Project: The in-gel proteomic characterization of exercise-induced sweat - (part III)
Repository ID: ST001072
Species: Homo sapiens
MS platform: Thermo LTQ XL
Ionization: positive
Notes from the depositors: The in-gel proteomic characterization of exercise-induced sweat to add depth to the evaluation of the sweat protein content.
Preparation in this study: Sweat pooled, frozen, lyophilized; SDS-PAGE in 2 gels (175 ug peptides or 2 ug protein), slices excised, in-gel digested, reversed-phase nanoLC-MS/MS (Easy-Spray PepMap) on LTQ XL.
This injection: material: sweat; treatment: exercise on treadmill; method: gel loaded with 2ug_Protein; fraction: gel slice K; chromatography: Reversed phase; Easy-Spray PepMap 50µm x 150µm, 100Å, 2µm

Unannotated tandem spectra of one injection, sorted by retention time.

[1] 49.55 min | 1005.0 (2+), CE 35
[683.4 [24]  754.6 [23]  905.3 [23]  915.5 [35]  916.7 [19]  942.3 [24]  946.2 [19]  966.0 [26]  969.3 [23]  977.6 [34]  987.1 [100]  1093.9 [21]  1128.5 [19]  1694.9 [24]]

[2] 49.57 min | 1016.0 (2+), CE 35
[877.8 [20]  970.3 [31]  975.7 [23]  981.2 [48]  983.1 [52]  984.9 [22]  985.9 [22]  993.4 [29]  997.9 [100]  998.7 [53]  1003.5 [18]  1064.1 [28]  1191.8 [16]  1545.0 [17]]

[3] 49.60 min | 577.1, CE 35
[221.2 [36]  281.0 [34]  355.2 [42]  415.3 [30]  463.1 [32]  483.1 [42]  518.2 [21]  519.5 [15]  535.8 [17]  541.0 [25]  557.2 [16]  558.4 [43]  559.1 [100]  559.9 [21]]

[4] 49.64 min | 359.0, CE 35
[268.0 [8]  269.0 [9]  269.9 [20]  271.0 [9]  287.1 [4]  312.8 [3]  317.8 [3]  327.1 [12]  341.0 [100]  342.1 [4]  359.1 [4]]

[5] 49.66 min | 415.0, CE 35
[327.0 [100]  344.8 [12]  396.5 [4]  397.1 [8]  399.1 [4]]

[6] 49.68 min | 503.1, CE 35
[221.2 [8]  281.1 [100]  298.9 [9]  341.0 [11]  408.9 [4]  415.1 [29]  443.1 [3]  484.4 [9]  485.1 [16]]

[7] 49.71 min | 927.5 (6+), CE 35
[822.4 [48]  858.7 [93]  867.0 [62]  895.1 [48]  904.5 [100]  909.2 [93]  910.0 [52]  1001.4 [71]  1006.8 [48]  1061.9 [48]  1065.4 [50]  1155.1 [76]  1157.6 [69]  1201.8 [48]]

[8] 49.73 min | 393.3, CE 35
[134.2 [9]  281.2 [9]  299.3 [12]  334.0 [9]  348.3 [8]  349.3 [13]  352.2 [19]  356.7 [9]  357.4 [9]  373.1 [8]  374.4 [15]  375.0 [100]  375.8 [11]  383.9 [7]]

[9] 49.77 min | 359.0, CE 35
[268.2 [8]  269.1 [18]  270.0 [25]  271.0 [9]  287.3 [5]  288.0 [4]  300.2 [4]  318.2 [4]  327.2 [9]  331.0 [4]  340.5 [18]  341.1 [100]  342.1 [4]  359.1 [5]]

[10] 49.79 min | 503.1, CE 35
[221.2 [9]  265.0 [5]  281.1 [100]  298.9 [10]  341.1 [10]  415.1 [31]  443.9 [4]  484.3 [12]  485.1 [14]]

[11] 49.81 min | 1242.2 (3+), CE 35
[399.3 [32]  507.5 [27]  1016.7 [31]  1055.8 [40]  1093.0 [26]  1114.5 [100]  1119.7 [58]  1128.6 [55]  1179.9 [31]  1203.6 [44]  1216.2 [93]  1223.5 [54]  1394.2 [28]  1757.0 [37]]

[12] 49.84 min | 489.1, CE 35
[401.0 [100]  418.3 [5]  429.2 [3]  430.0 [5]  442.8 [3]  444.0 [4]  470.2 [9]  471.2 [15]]

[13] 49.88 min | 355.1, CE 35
[267.0 [100]  284.9 [19]  339.1 [5]]

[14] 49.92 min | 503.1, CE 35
[221.1 [7]  265.0 [6]  281.1 [100]  298.2 [4]  299.0 [4]  341.2 [9]  415.2 [29]  444.0 [3]  467.3 [3]  484.2 [4]  485.1 [11]]

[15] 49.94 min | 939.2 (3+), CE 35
[585.2 [100]  669.5 [45]  765.4 [42]  920.7 [41]  1069.6 [50]  1074.3 [48]  1091.1 [78]  1125.5 [39]  1168.8 [92]  1236.8 [94]  1281.8 [48]  1335.9 [41]  1352.8 [46]  1452.9 [45]]

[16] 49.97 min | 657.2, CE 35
[204.2 [27]  274.1 [13]  292.1 [15]  366.2 [84]  541.9 [9]  543.0 [27]  562.8 [13]  598.0 [31]  611.1 [24]  620.9 [17]  637.2 [11]  639.0 [100]  640.3 [10]  656.9 [9]]

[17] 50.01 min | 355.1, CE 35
[267.0 [100]  284.9 [16]  337.2 [3]  339.2 [4]]

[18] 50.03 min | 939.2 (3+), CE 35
[585.1 [43]  669.4 [41]  761.5 [33]  765.4 [33]  921.7 [30]  1006.7 [30]  1070.0 [30]  1081.7 [52]  1168.8 [63]  1236.9 [100]  1237.8 [50]  1352.9 [39]  1453.0 [31]  1463.9 [41]]

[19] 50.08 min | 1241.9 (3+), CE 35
[974.3 [34]  1040.3 [43]  1183.7 [32]  1188.5 [25]  1194.3 [38]  1195.8 [30]  1206.1 [36]  1218.0 [77]  1219.5 [33]  1224.6 [24]  1340.9 [31]  1394.3 [55]  1464.4 [100]  1576.6 [57]]

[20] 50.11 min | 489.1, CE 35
[375.1 [4]  401.0 [100]  416.9 [3]  418.2 [5]  429.6 [5]  430.2 [4]  470.4 [8]  471.1 [21]]

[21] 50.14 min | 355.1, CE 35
[267.0 [100]  284.9 [17]  339.2 [5]]

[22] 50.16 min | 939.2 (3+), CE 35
[585.1 [71]  747.6 [53]  765.3 [56]  825.1 [50]  920.9 [52]  1006.6 [55]  1069.7 [66]  1091.5 [87]  1168.8 [87]  1170.3 [58]  1236.9 [94]  1237.9 [100]  1451.9 [60]  1452.9 [53]]

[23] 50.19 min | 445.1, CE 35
[341.1 [19]  351.1 [6]  358.5 [4]  426.6 [11]  427.3 [12]  429.0 [100]]

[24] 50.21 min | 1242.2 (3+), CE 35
[1006.4 [51]  1019.9 [61]  1112.9 [54]  1119.2 [42]  1120.9 [31]  1125.9 [54]  1128.4 [25]  1129.2 [27]  1199.9 [47]  1338.1 [52]  1346.4 [54]  1398.5 [100]  1445.8 [45]  1691.8 [54]]

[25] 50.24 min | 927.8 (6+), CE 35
[780.1 [82]  840.7 [53]  854.4 [83]  904.2 [51]  907.2 [61]  909.1 [100]  910.3 [81]  964.1 [51]  968.5 [91]  1034.3 [78]  1036.6 [62]  1038.6 [54]  1101.9 [56]  1129.5 [78]]

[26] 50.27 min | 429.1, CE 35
[318.9 [5]  341.1 [100]  357.8 [4]  358.7 [8]  411.0 [4]]

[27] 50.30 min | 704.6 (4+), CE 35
[585.2 [52]  641.6 [27]  644.9 [23]  667.9 [23]  677.2 [27]  686.3 [42]  687.0 [44]  732.7 [100]  768.2 [78]  824.5 [57]  857.6 [47]  874.4 [67]  890.6 [27]  960.2 [35]]

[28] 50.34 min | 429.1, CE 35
[318.9 [5]  341.1 [100]  358.5 [11]  411.1 [5]]

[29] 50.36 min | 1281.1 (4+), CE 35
[584.9 [25]  847.8 [34]  1032.4 [21]  1045.8 [25]  1136.2 [23]  1170.0 [28]  1195.0 [43]  1207.2 [40]  1209.3 [32]  1229.0 [31]  1259.3 [100]  1262.4 [22]  1357.3 [33]  1358.7 [32]]

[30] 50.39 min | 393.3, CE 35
[184.2 [8]  279.0 [7]  281.3 [5]  299.1 [11]  333.5 [5]  334.3 [10]  348.2 [5]  349.1 [13]  351.9 [22]  357.1 [9]  365.8 [5]  373.2 [5]  375.0 [100]  376.0 [13]]
